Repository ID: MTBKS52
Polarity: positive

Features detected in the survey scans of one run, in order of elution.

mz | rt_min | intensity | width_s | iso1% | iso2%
114.016 | 14.01 | 1.3e1 | 6 | - | -
616.576 | 14.01 | 1.1e1 | 4 | - | -
454.443 | 14.02 | 1.8e1 | 4 | - | -
617.426 | 14.02 | 1.7e1 | 4 | - | -
128.955 | 14.05 | 1.5e1 | 5 | - | -
124.961 | 14.05 | 1.1e1 | 5 | - | -
417.251 | 14.05 | 4.2e1 | 3 | - | -
566.560 | 14.05 | 2.0e1 | 3 | - | -
504.443 | 14.05 | 1.3e1 | 5 | - | -
643.140 | 14.05 | 1.0e1 | 4 | - | -
448.252 | 14.06 | 5.1e1 | 4 | - | -
313.254 | 14.06 | 3.5e1 | 5 | - | -
284.915 | 14.06 | 1.7e1 | 4 | - | -
965.530 | 14.08 | 6.2e1 | 5 | - | -
918.500 | 14.08 | 1.3e1 | 4 | - | -
605.588 | 14.08 | 1.0e1 | 5 | - | -
541.186 | 14.09 | 6.9e1 | 7 | - | -
452.398 | 14.10 | 3.1e1 | 4 | - | -
947.504 | 14.10 | 1.0e1 | 6 | - | -
639.155 | 14.10 | 1.8e1 | 6 | - | -
634.635 | 14.10 | 1.2e1 | 4 | - | -
542.175 | 14.11 | 2.1e1 | 6 | - | -
511.227 | 14.11 | 1.9e1 | 5 | - | -
374.304 | 14.12 | 1.0e2 | 6 | - | -
113.016 | 14.12 | 3.8e1 | 17 | - | -
375.314 | 14.12 | 2.5e1 | 3 | - | -
660.642 | 14.12 | 1.6e1 | 4 | - | -
352.327 | 14.13 | 1.0e2 | 8 | - | -
101.074 | 14.13 | 3.1e1 | 3 | - | -
457.224 | 14.14 | 3.9e1 | 6 | - | -
506.258 | 14.15 | 1.1e2 | 8 | - | -
302.979 | 14.15 | 8.4e1 | 6 | - | -
111.520 | 14.15 | 6.3e1 | 16 | - | -
300.974 | 14.15 | 2.6e1 | 11 | - | -
1021.452 | 14.15 | 2.0e1 | 6 | - | -
504.456 | 14.15 | 1.7e1 | 3 | - | -
270.100 | 14.16 | 6.5e1 | 3 | - | -
542.189 | 14.16 | 3.1e1 | 4 | - | -
580.201 | 14.16 | 3.0e1 | 5 | - | -
115.963 | 14.16 | 3.1e1 | 2 | - | -
137.965 | 14.16 | 2.7e1 | 4 | - | -
566.525 | 14.16 | 1.6e1 | 5 | - | -
113.956 | 14.16 | 1.4e1 | 6 | - | -
965.551 | 14.17 | 6.6e1 | 7 | - | -
337.150 | 14.17 | 6.1e1 | 5 | - | -
140.996 | 14.17 | 5.3e1 | 4 | - | -
183.965 | 14.17 | 2.3e1 | 3 | - | -
528.248 | 14.17 | 9.1e0 | 5 | - | -
223.993 | 14.18 | 7.2e1 | 8 | - | -
290.612 | 14.18 | 5.3e1 | 10 | - | -
509.295 | 14.18 | 2.1e1 | 8 | - | -
632.600 | 14.18 | 1.4e1 | 3 | - | -
114.016 | 14.18 | 1.1e1 | 6 | - | -
154.969 | 14.19 | 3.3e1 | 3 | - | -
304.991 | 14.19 | 2.8e1 | 4 | - | -
498.485 | 14.19 | 1.6e1 | 5 | - | -
313.902 | 14.19 | 1.5e1 | 8 | - | -
496.446 | 14.19 | 1.3e1 | 4 | - | -
488.415 | 14.19 | 9.3e0 | 4 | - | -
622.604 | 14.20 | 1.8e1 | 8 | - | -
291.619 | 14.21 | 3.1e1 | 7 | - | -
578.197 | 14.21 | 7.9e1 | 5 | - | -
590.620 | 14.21 | 1.6e1 | 7 | - | -
139.992 | 14.22 | 1.1e2 | 22 | - | -
607.165 | 14.22 | 2.5e1 | 7 | - | -
145.961 | 14.22 | 2.3e1 | 5 | - | -
464.430 | 14.22 | 2.2e1 | 6 | - | -
711.476 | 14.23 | 7.6e1 | 7 | - | -
711.465 | 14.24 | 6.9e1 | 6 | - | -
186.979 | 14.24 | 3.6e1 | 9 | - | -
490.421 | 14.24 | 2.2e1 | 9 | - | -
440.435 | 14.24 | 1.6e1 | 5 | - | -
302.981 | 14.25 | 9.1e1 | 8 | - | -
270.104 | 14.25 | 6.4e1 | 4 | - | -
549.413 | 14.25 | 5.5e1 | 3 | - | -
271.104 | 14.25 | 3.3e1 | 4 | - | -
374.309 | 14.25 | 2.3e1 | 4 | - | -
610.617 | 14.25 | 1.3e1 | 4 | - | -
337.279 | 14.26 | 6.7e1 | 4 | - | -
540.204 | 14.26 | 5.7e1 | 8 | - | -
712.477 | 14.26 | 2.6e1 | 5 | - | -
536.197 | 14.26 | 2.6e1 | 4 | - | -
113.963 | 14.26 | 2.4e1 | 2 | - | -
542.206 | 14.26 | 2.3e1 | 6 | - | -
384.169 | 14.26 | 1.5e1 | 3 | - | -
965.534 | 14.27 | 6.5e1 | 11 | - | -
615.404 | 14.27 | 3.9e1 | 4 | - | -
101.066 | 14.27 | 2.5e1 | 3 | - | -
636.638 | 14.27 | 2.0e1 | 4 | - | -
609.165 | 14.27 | 9.1e0 | 3 | - | -
633.422 | 14.28 | 8.4e1 | 5 | - | -
141.989 | 14.28 | 3.9e1 | 4 | - | -
241.891 | 14.28 | 2.3e1 | 5 | - | -
483.467 | 14.28 | 1.2e1 | 5 | - | -
143.963 | 14.29 | 6.5e1 | 8 | - | -
417.244 | 14.29 | 2.7e1 | 4 | - | -
521.229 | 14.29 | 2.0e1 | 5 | - | -
156.986 | 14.29 | 1.0e1 | 4 | - | -
600.429 | 14.30 | 7.7e1 | 3 | - | -
599.391 | 14.30 | 6.8e1 | 7 | - | -
